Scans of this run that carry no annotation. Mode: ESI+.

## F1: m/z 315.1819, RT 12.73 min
<peak_mz>69.0673 81.0694 91.0537 93.0697 95.0463 95.0868 105.0706 117.0691 119.0506 119.0891 121.0656 121.1001 123.0757 131.0834 139.1136 145.0989 147.0818 147.1161 157.1018 159.1153 163.0778 171.1196 175.0777 175.1131 177.1259 185.0908 187.1144 187.1532 195.1189 203.1082 213.1274 231.1353 251.1768 269.1812 300.0624 301.0626</peak_mz>
<intensity>0.055 0.155 0.062 0.214 0.058 0.120 0.066 0.063 0.059 0.092 0.145 0.059 0.080 0.109 0.094 0.098 0.077 0.066 0.147 0.178 0.069 0.065 0.063 0.062 0.129 0.093 0.079 0.060 0.054 0.073 0.105 0.255 0.068 0.065 1.000 0.184</intensity>

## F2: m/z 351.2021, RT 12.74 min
<peak_mz>67.0542 79.0545 81.0694 91.0549 93.0699 95.0860 105.0696 107.0847 109.0637 109.1004 119.0849 121.0650 121.1011 123.0816 131.0847 135.1156 145.1031 147.1166 149.1313 157.1002 159.1158 161.1309 163.0753 163.1088 175.1117 177.1263 178.1302 185.0975 185.1282 201.1281 203.1070 213.1262 231.1354 251.1779 269.1857 297.1830</peak_mz>
<intensity>0.194 0.175 0.516 0.234 0.578 0.526 0.482 0.309 0.213 0.210 0.247 0.289 0.198 0.203 0.316 0.196 0.174 0.233 0.427 1.000 0.897 0.212 0.350 0.274 0.410 0.894 0.179 0.355 0.197 0.181 0.391 0.321 0.650 0.283 0.701 0.354</intensity>

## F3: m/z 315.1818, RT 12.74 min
<peak_mz>81.0701 91.0554 93.0719 95.0851 105.0703 107.0845 117.0690 119.0884 121.0639 121.1034 123.0780 129.0706 131.0841 133.0992 142.0789 143.0870 145.1063 147.1157 157.1012 159.1196 171.1141 173.1281 175.1144 177.1289 185.0962 185.1264 191.1088 195.1205 203.1111 213.1280 231.1394 269.1893 279.1742 297.1883 300.0640 301.0629</peak_mz>
<intensity>0.156 0.124 0.200 0.159 0.209 0.179 0.100 0.158 0.119 0.126 0.108 0.147 0.262 0.140 0.120 0.146 0.100 0.180 0.259 0.231 0.112 0.106 0.158 0.182 0.131 0.162 0.103 0.102 0.112 0.108 0.231 0.129 0.115 0.128 1.000 0.202</intensity>

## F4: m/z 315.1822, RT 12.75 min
<peak_mz>67.0534 79.0548 81.0690 91.0549 93.0699 95.0863 105.0687 107.0856 109.1025 119.0847 121.0614 121.1025 123.0805 131.0850 133.1029 145.1036 147.0805 149.1326 157.1001 159.1148 163.0691 163.1125 171.0789 171.1172 173.1327 175.1145 177.1275 185.1288 203.1196 213.1264 231.1367 251.1757 269.1909 297.1874 300.0625 301.0695</peak_mz>
<intensity>0.105 0.125 0.088 0.108 0.161 0.189 0.337 0.150 0.088 0.135 0.143 0.139 0.109 0.091 0.081 0.124 0.082 0.084 0.268 0.322 0.091 0.131 0.083 0.092 0.101 0.119 0.179 0.134 0.117 0.201 0.240 0.145 0.170 0.156 1.000 0.147</intensity>

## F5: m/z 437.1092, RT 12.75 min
<peak_mz>65.0399 91.0547 92.0595 92.0922 107.0480 119.0511 123.0431 135.0443 153.0204 163.0378 179.0362 180.0280 183.0296 184.0324 225.0381 241.0490 242.0465 245.0811 245.2370 246.0847 258.0476 259.0402 269.0428 273.0749 273.2398 274.0785 275.0775 286.0422 286.0776 301.0695 302.0773 303.0695 319.0804 320.0817 320.1288</peak_mz>
<intensity>0.016 0.946 0.049 0.010 0.058 0.013 0.010 0.013 0.017 0.013 0.231 0.014 0.581 0.070 0.066 0.182 0.056 0.230 0.011 0.029 0.049 0.012 0.013 1.000 0.013 0.184 0.019 0.026 0.013 0.373 0.066 0.012 0.295 0.071 0.017</intensity>

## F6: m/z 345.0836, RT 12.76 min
<peak_mz>126.9993 135.0412 161.0639 162.0696 168.0076 212.1120 233.1081 253.0428 256.0872 257.0062 269.0431 281.0421 282.0468 283.0565 284.0677 285.0663 287.0547 288.0562 289.0562 293.1767 299.0467 300.0594 301.0596 311.0497 311.0895 312.0618 313.0644 314.0655 315.0494 316.0504 317.0469 329.0669 330.0717 331.0776 331.1547 332.0782</peak_mz>
<intensity>0.021 0.023 0.016 0.020 0.013 0.016 0.013 0.039 0.026 0.013 0.014 0.392 0.087 0.037 0.116 0.021 0.432 0.112 0.021 0.013 0.035 0.067 0.048 0.051 0.032 0.751 0.253 0.026 0.414 0.080 0.024 0.636 1.000 0.197 0.024 0.018</intensity>

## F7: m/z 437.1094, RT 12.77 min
<peak_mz>65.0381 91.0541 92.0571 107.0497 119.0494 123.0444 157.0462 163.0355 168.0010 179.0349 180.0415 183.0289 184.0328 197.0423 225.0380 241.0473 242.0560 245.0816 246.0780 258.0489 272.0743 273.0753 274.0801 275.0780 275.1202 286.0443 301.0706 302.0692 303.0648 319.0799 320.0891 321.0848 428.0963</peak_mz>
<intensity>0.024 0.948 0.081 0.050 0.016 0.011 0.014 0.012 0.029 0.141 0.020 0.497 0.059 0.014 0.083 0.165 0.024 0.254 0.048 0.028 0.018 1.000 0.151 0.020 0.011 0.032 0.488 0.071 0.017 0.263 0.070 0.013 0.011</intensity>

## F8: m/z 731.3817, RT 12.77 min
<peak_mz>135.0771 155.0706 175.1115 177.1267 179.0736 191.1057 193.1235 203.1050 211.1342 269.1918 283.1659 285.1843 286.1866 287.1966 295.1704 297.1818 301.1783 303.1918 304.2075 311.1627 313.1784 314.1809 315.1980 319.1982 329.1735 330.1824 331.1890 333.1990 347.1852 348.1888 349.1981 365.1972 367.2046 679.3942 697.3848 697.4274</peak_mz>
<intensity>0.096 0.108 0.173 0.278 0.071 0.087 0.177 0.072 0.213 0.127 0.114 0.540 0.126 0.143 0.082 0.170 0.387 0.350 0.137 0.276 0.391 0.091 0.265 0.080 0.775 0.155 0.672 0.104 1.000 0.251 0.260 0.144 0.087 0.106 0.117 0.104</intensity>

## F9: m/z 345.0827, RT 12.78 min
<peak_mz>135.0431 135.0802 145.0608 169.0133 201.0567 227.0962 253.0470 269.0441 281.0450 282.0504 283.0570 284.0680 285.0699 287.0543 288.0569 289.0687 299.0588 300.0622 301.0676 302.0910 311.0551 312.0623 313.0662 314.0694 314.1013 315.0502 316.0533 317.0515 329.0652 330.0725 331.0756 332.0851</peak_mz>
<intensity>0.025 0.012 0.011 0.014 0.012 0.012 0.046 0.014 0.350 0.051 0.017 0.090 0.028 0.431 0.085 0.010 0.027 0.063 0.025 0.011 0.071 0.647 0.135 0.020 0.017 0.299 0.069 0.012 0.630 1.000 0.156 0.014</intensity>

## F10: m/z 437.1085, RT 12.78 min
<peak_mz>65.0388 91.0542 92.0587 107.0486 135.0379 163.0397 168.0049 179.0325 180.0388 183.0285 183.0997 184.0366 213.0576 225.0396 229.0485 241.0484 242.0510 245.0786 246.0835 258.0448 273.0747 274.0797 275.0858 286.0426 301.0693 302.0753 319.0803 320.0888 321.0884</peak_mz>
<intensity>0.015 0.967 0.059 0.078 0.016 0.019 0.011 0.159 0.026 0.462 0.016 0.051 0.022 0.059 0.012 0.130 0.017 0.253 0.059 0.042 1.000 0.119 0.011 0.032 0.383 0.080 0.200 0.034 0.010</intensity>

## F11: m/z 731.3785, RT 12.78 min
<peak_mz>107.0887 175.1105 177.1283 191.1058 193.1210 205.1264 211.1328 269.1872 283.1653 285.1846 286.1880 287.2093 293.1510 295.1685 297.1826 301.1819 303.1983 304.1946 311.1667 312.1628 313.1795 314.1778 315.2001 319.1938 329.1760 330.1751 331.1880 332.1904 333.2041 347.1834 348.1896 349.2011 365.1963 366.2010 697.3884 698.3936</peak_mz>
<intensity>0.070 0.134 0.300 0.072 0.200 0.063 0.144 0.100 0.152 0.424 0.089 0.105 0.084 0.070 0.143 0.212 0.199 0.140 0.364 0.077 0.494 0.100 0.260 0.101 0.694 0.288 0.717 0.077 0.120 1.000 0.227 0.159 0.168 0.064 0.166 0.068</intensity>

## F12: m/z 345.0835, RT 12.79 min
<peak_mz>135.0441 161.0577 169.0112 253.0501 269.0460 281.0443 282.0456 283.0561 284.0649 285.0799 287.0543 288.0587 289.0592 299.0511 300.0626 301.0692 311.0585 312.0617 313.0667 314.0660 315.0496 316.0566 329.0646 330.0721 331.0747 332.0780</peak_mz>
<intensity>0.021 0.010 0.012 0.035 0.012 0.331 0.063 0.028 0.085 0.016 0.379 0.061 0.013 0.030 0.052 0.018 0.061 0.811 0.164 0.020 0.311 0.053 0.567 1.000 0.137 0.026</intensity>

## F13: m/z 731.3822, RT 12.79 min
<peak_mz>135.0814 147.1125 149.0964 175.1113 177.1293 178.1304 193.1250 211.1288 267.1727 283.1671 285.1833 286.1924 287.1998 295.1641 297.1784 301.1792 303.1985 311.1642 312.1621 313.1768 314.1807 315.1975 319.1972 329.1752 330.1740 331.1900 332.1881 333.2038 335.2101 347.1832 348.1835 349.2018 365.1955 365.2636 679.3839 697.3945</peak_mz>
<intensity>0.091 0.076 0.089 0.139 0.176 0.085 0.247 0.177 0.093 0.164 0.486 0.137 0.095 0.072 0.164 0.326 0.345 0.161 0.084 0.627 0.131 0.248 0.081 0.744 0.150 0.713 0.127 0.089 0.081 1.000 0.240 0.113 0.228 0.141 0.091 0.122</intensity>

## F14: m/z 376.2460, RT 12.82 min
<peak_mz>209.1307 218.1276 230.1426 275.1768 292.2012 293.1872 294.1803 302.1838 303.1846 358.2487 359.2444</peak_mz>
<intensity>0.440 0.089 0.066 0.114 0.511 0.397 0.126 1.000 0.117 0.128 0.061</intensity>

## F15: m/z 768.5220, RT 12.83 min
<peak_mz>304.2375 329.1691 331.1779 347.1820 365.1848 366.2042 367.2138 376.2582 377.2650 393.2878 393.3987 394.2874 713.4223 731.3872 732.4069</peak_mz>
<intensity>0.040 0.041 0.039 0.080 0.057 0.036 0.036 1.000 0.246 0.611 0.056 0.119 0.059 0.124 0.148</intensity>

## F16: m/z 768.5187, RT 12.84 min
<peak_mz>295.1644 315.2435 316.2163 329.1621 347.1750 348.1844 365.1933 366.1943 376.2584 377.2671 378.2607 385.2770 393.2863 394.2805 395.2813 395.3834 731.3980 731.5278 732.4092 733.3970</peak_mz>
<intensity>0.024 0.022 0.023 0.034 0.050 0.030 0.038 0.038 1.000 0.162 0.034 0.022 0.571 0.169 0.027 0.025 0.068 0.022 0.062 0.031</intensity>

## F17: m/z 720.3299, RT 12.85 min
<peak_mz>288.2095 289.2168 299.1902 313.1733 317.1728 321.2407 334.2086 345.0966 346.0995 376.2550 377.2523</peak_mz>
<intensity>0.043 0.046 0.050 0.043 0.051 0.036 0.045 1.000 0.188 0.286 0.063</intensity>

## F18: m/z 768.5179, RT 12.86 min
<peak_mz>315.1907 329.2342 333.2107 347.1776 365.1878 376.2609 377.2646 377.4449 378.2640 393.2891 394.2834 395.2827 443.2616 731.3876 732.3745 732.4231 733.3911</peak_mz>
<intensity>0.020 0.022 0.021 0.043 0.028 1.000 0.204 0.028 0.042 0.539 0.203 0.034 0.028 0.025 0.044 0.042 0.046</intensity>

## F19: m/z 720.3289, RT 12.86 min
<peak_mz>173.1494 245.1534 287.2036 315.1901 316.1950 317.2004 331.1987 333.2045 336.2613 345.0956 346.1082 368.2645 376.2603 377.2606 394.3191 618.3607 718.4050</peak_mz>
<intensity>0.041 0.044 0.050 0.127 0.074 0.090 0.043 0.067 0.048 1.000 0.168 0.060 0.329 0.089 0.044 0.042 0.044</intensity>

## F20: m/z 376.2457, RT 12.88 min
<peak_mz>59.9173 125.0669 177.1713 193.1017 208.1464 209.1318 210.1169 218.1301 219.1144 275.1711 292.2006 293.1902 294.1854 294.2353 302.1855 303.1909 358.2506 359.2469</peak_mz>
<intensity>0.043 0.047 0.038 0.040 0.046 0.320 0.088 0.051 0.062 0.095 0.750 0.612 0.130 0.067 1.000 0.246 0.155 0.082</intensity>

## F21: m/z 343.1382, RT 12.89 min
<peak_mz>81.0689 93.0694 120.0568 121.0526 135.0410 146.0656 147.1138 162.0890 190.0599 198.1054 215.0676 253.0533 254.0642 256.0677 257.0750 269.0514 281.0427 282.0492 283.0538 284.0701 285.0709 287.0557 288.0551 299.0550 300.0592 301.0758 311.0520 312.0614 313.0664 315.0488 316.0523 328.7987 329.0627 329.9617 330.0726 331.0814</peak_mz>
<intensity>0.016 0.022 0.015 0.014 0.026 0.015 0.014 0.014 0.015 0.023 0.027 0.028 0.017 0.017 0.016 0.018 0.351 0.019 0.015 0.074 0.016 0.343 0.036 0.021 0.028 0.025 0.055 0.607 0.109 0.372 0.031 0.014 0.584 0.015 1.000 0.075</intensity>

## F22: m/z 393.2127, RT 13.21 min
<peak_mz>67.0541 81.0657 83.0486 95.0498 95.0836 119.0876 123.0923 123.1171 133.1003 135.0799 135.1180 163.1315 173.1297 174.1392 175.1470 176.1507 187.1090 191.1439 192.1458 201.1261 202.1278 203.1440 205.1508 209.1536 219.1384 227.1781 233.1597 237.1510 247.2198 251.1797 255.1460 297.1685 298.1591 315.1933 376.2593 377.2550</peak_mz>
<intensity>0.056 0.058 0.045 0.238 0.042 0.151 0.050 0.048 0.295 0.065 0.050 0.047 0.072 0.059 0.156 0.043 0.051 0.354 0.129 0.286 0.105 0.042 0.084 0.103 0.261 0.063 0.070 0.086 0.046 0.064 0.065 0.362 0.046 0.064 1.000 0.184</intensity>

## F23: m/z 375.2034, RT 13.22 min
<peak_mz>67.0551 83.0496 95.0486 95.0818 96.0517 119.0846 121.1002 123.1144 133.1001 135.0777 147.1160 173.1304 177.1226 185.1327 191.1425 192.1481 201.1296 202.1303 213.1405 219.1319 228.1233 229.1247 232.1437 233.1534 241.1949 253.2778 269.1876 270.2149 275.1749 287.2067 292.2054 297.1864 302.1726 315.1937 316.2221 375.2033</peak_mz>
<intensity>0.217 0.629 1.000 0.111 0.059 0.086 0.096 0.053 0.236 0.091 0.054 0.058 0.142 0.078 0.213 0.098 0.440 0.142 0.062 0.071 0.059 0.056 0.064 0.070 0.084 0.055 0.145 0.074 0.057 0.061 0.102 0.120 0.109 0.257 0.056 0.059</intensity>

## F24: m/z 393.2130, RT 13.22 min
<peak_mz>67.0536 83.0524 95.0490 97.0650 109.0652 119.0834 121.1309 123.1161 133.1012 134.1042 135.0807 141.0489 151.1104 163.1472 173.1296 175.1469 175.1915 187.1111 191.1441 192.1461 201.1266 202.1405 203.1452 209.1549 219.1396 220.1413 233.1509 237.1457 251.1736 255.1600 276.1778 297.1692 298.1759 315.1860 376.2581 377.2599</peak_mz>
<intensity>0.103 0.129 0.497 0.125 0.092 0.146 0.066 0.099 0.256 0.085 0.095 0.120 0.102 0.083 0.209 0.243 0.081 0.066 0.631 0.180 0.623 0.124 0.065 0.156 0.522 0.118 0.124 0.086 0.148 0.179 0.084 0.418 0.085 0.103 1.000 0.333</intensity>

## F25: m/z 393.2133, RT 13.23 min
<peak_mz>67.0519 83.0482 95.0478 95.0875 97.0620 113.0948 119.0845 121.0601 125.1036 133.1019 135.0801 137.0766 141.0738 173.1287 175.1481 176.1476 191.1430 192.1457 201.1282 202.1275 209.1555 219.1380 220.1404 231.1296 237.1498 241.1946 251.1600 255.1636 256.1559 269.1919 287.2002 297.1710 298.1960 315.1902 376.2567 377.2523</peak_mz>
<intensity>0.076 0.203 0.652 0.122 0.146 0.175 0.353 0.080 0.075 0.521 0.112 0.104 0.086 0.170 0.227 0.074 0.814 0.141 0.626 0.131 0.103 0.543 0.146 0.078 0.091 0.085 0.175 0.173 0.081 0.099 0.075 0.451 0.127 0.097 1.000 0.342</intensity>

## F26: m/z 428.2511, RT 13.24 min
<peak_mz>67.0539 95.0497 95.0838 113.0954 119.0848 123.1162 133.1004 173.1324 174.1315 175.1482 177.1272 191.1424 192.1462 201.1273 202.1291 203.1414 209.1465 219.1407 220.1365 221.1711 231.1434 237.1464 241.1861 245.1600 251.1655 255.1592 265.1799 269.1890 297.1743 298.1729 315.1989 316.1902 333.2037 357.2062 375.2137 376.2197</peak_mz>
<intensity>0.149 0.843 0.343 0.717 0.189 0.207 0.263 0.163 0.100 0.543 0.209 0.751 0.177 0.910 0.189 0.168 0.097 0.690 0.155 0.105 0.187 0.315 0.101 0.098 0.128 0.346 0.101 0.279 1.000 0.231 0.535 0.139 0.219 0.172 0.606 0.170</intensity>

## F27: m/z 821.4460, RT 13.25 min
<peak_mz>95.0484 113.0965 119.0805 141.0529 175.1492 201.1252 203.1378 205.1620 219.1385 231.1354 245.1472 251.1711 255.1569 269.1975 279.2050 281.1746 297.1747 298.1715 309.1729 310.1732 315.1928 316.2006 323.1830 325.1899 333.2021 334.2110 357.2030 358.2070 375.2139 376.2165 377.2123 393.2279 394.2307 411.2342 412.2313 437.3356</peak_mz>
<intensity>0.047 0.246 0.046 0.034 0.081 0.082 0.061 0.101 0.037 0.054 0.092 0.046 0.072 0.051 0.035 0.037 0.400 0.061 0.178 0.048 0.167 0.055 0.075 0.033 0.214 0.057 0.084 0.052 1.000 0.235 0.046 0.458 0.169 0.066 0.036 0.035</intensity>

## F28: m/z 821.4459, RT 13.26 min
<peak_mz>113.0967 119.0842 175.1465 176.1670 201.1254 203.1377 205.1599 219.1348 231.1379 237.1461 237.1814 251.1669 255.1570 264.1894 265.1379 269.1967 281.1815 288.3052 297.1712 298.1733 309.1638 310.1444 315.1921 316.1929 323.1809 333.2064 334.2028 334.2617 357.2014 358.2059 375.2150 376.2180 393.2245 394.2360 411.2412 600.9436</peak_mz>
<intensity>0.198 0.044 0.078 0.068 0.174 0.104 0.082 0.063 0.099 0.047 0.051 0.044 0.061 0.045 0.064 0.069 0.049 0.042 0.464 0.080 0.312 0.038 0.384 0.058 0.069 0.301 0.085 0.049 0.171 0.057 1.000 0.302 0.619 0.176 0.103 0.042</intensity>

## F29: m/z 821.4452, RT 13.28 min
<peak_mz>113.0942 175.1461 201.1227 205.1606 246.1905 269.1826 297.1734 297.3111 298.1718 299.1743 309.1651 310.1637 315.1945 316.1779 333.2086 333.2566 347.1740 357.2020 358.1921 368.2551 375.2136 375.3340 376.2234 377.2235 393.2303 394.2329 411.2559</peak_mz>
<intensity>0.202 0.087 0.120 0.134 0.054 0.050 0.530 0.072 0.185 0.063 0.302 0.083 0.310 0.138 0.283 0.095 0.052 0.253 0.074 0.052 1.000 0.050 0.222 0.064 0.275 0.141 0.089</intensity>

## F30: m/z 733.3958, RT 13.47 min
<peak_mz>119.0826 175.1120 199.1598 205.1261 269.1924 279.1791 285.1894 287.1979 295.1713 297.1852 298.1897 313.1731 313.2229 314.1758 315.1963 316.1961 329.1751 331.1856 332.1995 333.2051 334.2046 335.2079 347.1813 348.1843 349.2015 351.2169 365.1906 366.1996 367.2010 680.3779 695.3773 697.4025 699.4169 713.3953 715.4013 716.3771</peak_mz>
<intensity>0.095 0.098 0.069 0.121 0.137 0.109 0.066 0.074 0.073 0.641 0.241 0.315 0.085 0.082 1.000 0.232 0.113 0.284 0.111 0.273 0.080 0.066 0.138 0.073 0.285 0.072 0.135 0.060 0.080 0.067 0.064 0.107 0.091 0.064 0.241 0.110</intensity>

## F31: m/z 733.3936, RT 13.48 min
<peak_mz>95.0840 149.0626 162.0987 175.1085 177.1275 187.1098 205.1189 211.1314 241.1200 253.1927 269.1884 279.1726 295.1712 297.1853 298.1826 298.2301 303.1942 313.1758 314.1734 315.1938 316.2000 317.2071 329.1895 331.1916 332.2032 333.2077 334.2035 335.2153 345.1681 347.1879 349.1970 351.2178 365.1918 697.3909 714.3726 715.4089</peak_mz>
<intensity>0.043 0.044 0.042 0.046 0.045 0.082 0.104 0.092 0.069 0.053 0.133 0.071 0.043 0.531 0.177 0.043 0.046 0.088 0.049 1.000 0.230 0.083 0.044 0.196 0.066 0.223 0.094 0.057 0.053 0.140 0.097 0.080 0.085 0.084 0.043 0.136</intensity>

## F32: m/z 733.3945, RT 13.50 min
<peak_mz>162.1373 177.1342 187.1122 193.1198 205.1246 211.1281 241.1225 241.1469 251.1757 251.2107 269.1887 270.1880 297.1858 298.1872 301.1826 313.1828 314.1975 315.1937 316.1985 329.1743 331.1891 332.1918 333.2022 347.1796 349.2077 350.2083 351.2136 365.2076 367.2019 661.3939 697.4015 698.4010 699.3912 714.4271 715.3906 715.4310</peak_mz>
<intensity>0.031 0.032 0.042 0.036 0.142 0.081 0.035 0.038 0.082 0.031 0.162 0.042 0.535 0.180 0.036 0.049 0.031 1.000 0.287 0.070 0.145 0.038 0.212 0.104 0.108 0.032 0.037 0.105 0.047 0.043 0.043 0.042 0.043 0.034 0.056 0.087</intensity>

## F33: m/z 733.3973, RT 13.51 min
<peak_mz>147.0794 147.1115 159.1132 185.0885 187.1122 189.1246 205.1204 211.1345 241.1252 251.1781 253.1942 269.1877 270.1900 279.1711 285.1825 287.1942 297.1823 298.1843 299.1873 301.1834 313.1681 315.1957 316.1984 317.2039 329.1704 331.1983 332.1922 333.1991 334.2057 345.1625 347.1927 349.2047 351.1775 365.1946 697.3955 715.3946</peak_mz>
<intensity>0.032 0.057 0.046 0.047 0.044 0.035 0.081 0.050 0.033 0.038 0.031 0.153 0.038 0.043 0.033 0.039 0.464 0.084 0.040 0.049 0.037 1.000 0.215 0.035 0.096 0.087 0.040 0.164 0.068 0.052 0.096 0.059 0.041 0.061 0.038 0.064</intensity>

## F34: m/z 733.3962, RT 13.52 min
<peak_mz>95.0842 147.1158 149.0611 149.0941 187.1116 195.1218 205.1235 206.1259 211.1340 241.1189 251.1803 269.1909 270.1894 279.1686 297.1829 298.1850 301.1859 313.1805 315.1962 316.1943 317.2110 327.1685 329.1748 329.2436 331.1943 333.2042 334.2108 345.1684 347.1793 349.2110 351.2166 365.2035 697.3839 714.4213 715.4165 716.4108</peak_mz>
<intensity>0.034 0.057 0.030 0.038 0.033 0.045 0.137 0.054 0.064 0.041 0.039 0.166 0.042 0.039 0.500 0.112 0.036 0.049 1.000 0.270 0.052 0.031 0.060 0.036 0.048 0.245 0.054 0.055 0.080 0.065 0.038 0.074 0.053 0.049 0.048 0.036</intensity>

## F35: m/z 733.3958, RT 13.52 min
<peak_mz>147.0807 177.1235 187.1093 195.1112 205.1274 206.1217 211.1361 269.1866 270.1960 279.1809 283.1680 285.1753 297.1832 298.1879 299.1569 301.1997 313.1816 315.1949 316.1996 317.1977 327.1512 329.1669 331.1914 333.2039 334.2089 335.2167 346.1617 347.1831 348.1803 349.2028 351.2170 365.1903 367.2031 697.3743 697.4973 698.3786</peak_mz>
<intensity>0.057 0.052 0.080 0.045 0.142 0.039 0.094 0.148 0.036 0.057 0.032 0.039 0.574 0.150 0.037 0.031 0.060 1.000 0.237 0.067 0.040 0.066 0.070 0.353 0.057 0.031 0.034 0.119 0.037 0.049 0.057 0.082 0.056 0.036 0.032 0.036</intensity>

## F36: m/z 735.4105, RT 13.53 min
<peak_mz>129.0745 187.1093 205.1236 206.1222 212.1382 269.1887 271.2318 279.1746 287.2051 297.1838 298.1941 299.1998 301.2010 301.2437 315.1945 316.1941 317.2134 317.2733 329.1846 331.1885 331.2384 332.1796 333.2021 334.2076 334.2600 335.2197 347.1844 349.1966 351.2219 365.1914 367.2075 369.2228 665.3480 681.3893 683.3774 697.3953</peak_mz>
<intensity>0.064 0.060 0.140 0.053 0.059 0.215 0.064 0.081 0.108 0.571 0.203 0.135 0.055 0.052 1.000 0.354 0.119 0.050 0.100 0.090 0.090 0.053 0.360 0.127 0.063 0.093 0.081 0.115 0.081 0.075 0.077 0.129 0.050 0.071 0.051 0.062</intensity>

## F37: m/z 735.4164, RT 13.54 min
<peak_mz>147.1067 159.1184 191.1510 205.1190 211.1340 269.1925 270.2110 287.1946 295.2007 297.1879 298.1883 299.1973 301.1830 315.1946 316.2025 317.2094 318.2196 319.1871 329.1741 331.1845 333.2096 334.2114 335.2001 345.3461 347.1779 349.1985 349.2344 351.2160 352.2195 365.1932 367.2033 369.2336 683.3760 698.4086 699.4030 701.3586</peak_mz>
<intensity>0.055 0.058 0.057 0.099 0.088 0.142 0.121 0.065 0.068 0.375 0.216 0.103 0.079 1.000 0.290 0.160 0.053 0.057 0.074 0.101 0.675 0.108 0.077 0.052 0.112 0.059 0.064 0.106 0.107 0.107 0.059 0.099 0.053 0.049 0.058 0.054</intensity>

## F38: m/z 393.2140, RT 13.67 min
<peak_mz>109.0649 111.0774 119.0861 123.0826 129.0723 135.0814 137.0955 145.1013 147.0814 149.0601 149.0923 151.0742 159.1152 160.1195 161.0968 161.1370 169.1036 175.1084 187.1109 188.1150 189.0905 189.1265 195.1215 197.1302 205.1232 241.1242 259.1291 269.1907 270.1925 279.1729 297.1848 298.1906 315.1948 316.1899 376.2642 377.2592</peak_mz>
<intensity>0.191 0.115 0.113 0.120 0.170 0.142 0.132 0.097 0.382 0.251 0.149 0.135 0.391 0.133 0.097 0.125 0.120 0.112 1.000 0.144 0.112 0.131 0.103 0.103 0.231 0.209 0.105 0.405 0.099 0.133 0.822 0.136 0.183 0.116 0.502 0.143</intensity>

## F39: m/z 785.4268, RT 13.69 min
<peak_mz>187.1138 205.1235 241.1298 251.1803 269.1885 270.1967 279.1689 297.1832 298.1893 299.2061 315.1948 315.3586 316.1969 317.2075 333.2055 334.2090 339.1953 357.2022 358.2066 375.2133 376.2171 393.2305</peak_mz>
<intensity>0.026 0.049 0.012 0.015 0.053 0.016 0.024 0.274 0.061 0.011 1.000 0.013 0.208 0.028 0.311 0.059 0.013 0.079 0.016 0.087 0.021 0.033</intensity>

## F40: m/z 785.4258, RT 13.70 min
<peak_mz>175.1127 187.1095 195.1137 205.1205 206.1267 241.1151 251.1793 257.1470 259.1367 269.1915 270.1919 279.1794 297.1863 298.1888 315.1963 316.1976 317.2044 333.2038 334.2085 357.2061 358.2049 375.2157 376.2201 393.2288 394.2427 445.2937</peak_mz>
<intensity>0.011 0.018 0.013 0.044 0.011 0.018 0.020 0.011 0.015 0.052 0.028 0.010 0.258 0.066 1.000 0.222 0.016 0.281 0.077 0.072 0.015 0.123 0.035 0.049 0.011 0.015</intensity>

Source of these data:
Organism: Eremophila glutinosa
Acquired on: micrOTOF-Q II
Sample: material: leaf extract; phylogenetic clade: h12; setting: eremean
Dataset: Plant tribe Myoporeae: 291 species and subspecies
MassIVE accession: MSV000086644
